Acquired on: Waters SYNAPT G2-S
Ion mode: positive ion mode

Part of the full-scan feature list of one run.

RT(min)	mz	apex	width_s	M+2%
5.16	411.233	1.5e3	25	-
5.16	236.939	9.6e2	146	-
5.16	184.886	4.8e2	64	-
5.16	357.842	3.7e2	31	-
5.16	194.928	3.1e2	56	-
5.16	201.886	2.6e2	28	-
5.24	305.102	1.9e3	25	-
5.24	360.238	1.7e3	23	-
5.24	286.143	1.2e3	25	-
5.24	151.923	1.1e3	146	-
5.24	223.907	7.8e2	153	-
5.24	208.944	7.3e2	101	-
5.24	192.949	4.7e2	73	-
5.30	190.933	1.7e3	174	-
5.30	159.957	1.2e3	178	-
5.30	305.146	8.4e2	25	-
5.30	298.170	5.7e2	28	-
5.30	269.910	3.9e2	61	-
5.30	179.917	3.8e2	73	-
5.30	102.014	2.3e2	20	-
5.36	180.102	1.6e3	20	-
5.36	191.144	1.3e3	20	-
5.36	286.920	8.6e2	15	-
5.36	149.060	8.5e2	23	-
5.36	245.895	6.3e2	56	-
5.44	268.910	1.6e3	89	-
5.44	191.941	6.0e2	154	-
5.44	433.200	5.2e2	32	-
5.49	130.967	7.4e2	161	-
5.49	250.899	5.4e2	68	-
5.57	334.201	2.9e3	23	-
5.57	203.107	2.9e3	21	-
5.57	141.959	1.3e3	193	-
5.57	117.935	9.4e2	182	-
5.57	447.158	8.5e2	52	-
5.57	209.928	6.0e2	121	-
5.57	331.208	5.1e2	25	-
5.63	425.141	2.9e3	20	-
5.63	137.096	2.7e3	20	-
5.63	255.158	1.3e3	57	-
5.63	112.956	9.1e2	170	-
5.63	115.965	8.7e2	193	-
5.63	171.149	6.6e2	170	-
5.63	222.157	5.2e2	20	-
5.63	317.120	3.5e2	33	-
5.71	440.076	6.0e2	25	-
5.71	131.951	5.9e2	149	-
5.77	415.157	1.0e3	37	-
5.77	361.153	6.1e2	24	-
5.83	486.232	3.0e3	12	-
5.83	223.132	9.1e2	32	-
5.83	367.172	7.5e2	25	-
5.91	416.263	3.1e3	37	-
5.91	447.124	1.7e3	25	-
5.91	421.147	1.5e3	29	-
5.91	399.162	1.2e3	37	-
5.91	165.128	1.0e3	29	-
5.91	221.117	7.1e2	29	-
5.97	411.198	2.2e3	29	-
5.97	279.120	1.9e3	29	-
5.97	427.229	1.6e3	46	-
5.97	383.130	1.3e3	49	-
5.97	301.161	9.1e2	25	-
6.05	469.203	2.3e3	17	-
6.05	341.120	2.1e3	12	-
6.05	173.133	2.1e3	79	-
6.05	369.151	2.0e3	20	-
6.05	425.178	1.9e3	25	-
6.05	199.112	9.2e2	32	-
6.11	259.131	2.3e3	50	-
6.11	469.167	2.3e3	34	-
6.11	159.081	1.5e3	21	-
6.11	433.145	1.4e3	29	-
6.11	471.218	1.3e3	33	-
6.11	211.133	1.1e3	41	-
6.11	236.168	8.9e2	41	-
6.19	118.066	3.2e3	67	-
6.19	143.086	2.7e3	70	-
6.19	508.154	2.6e3	29	-
6.19	377.194	2.5e3	79	-
6.19	205.122	2.0e3	79	-
6.19	183.117	2.0e3	70	-
6.19	165.070	1.8e3	38	-
6.19	379.172	1.8e3	46	-
6.19	152.063	1.7e3	46	-
6.19	197.133	1.6e3	87	-
6.19	173.096	1.6e3	38	-
6.19	227.143	1.6e3	21	-
6.19	175.075	1.4e3	50	-
6.19	471.161	1.3e3	29	-
6.19	153.069	1.1e3	50	-
6.19	397.185	1.1e3	29	-
6.19	237.186	9.6e2	24	-
6.25	155.086	1.8e3	41	-
6.25	187.112	1.6e3	50	-
6.25	215.143	1.2e3	66	-
6.25	168.081	8.2e2	21	-
6.31	301.182	3.2e3	21	-
6.31	399.200	3.0e3	38	-
6.31	527.244	2.3e3	53	-
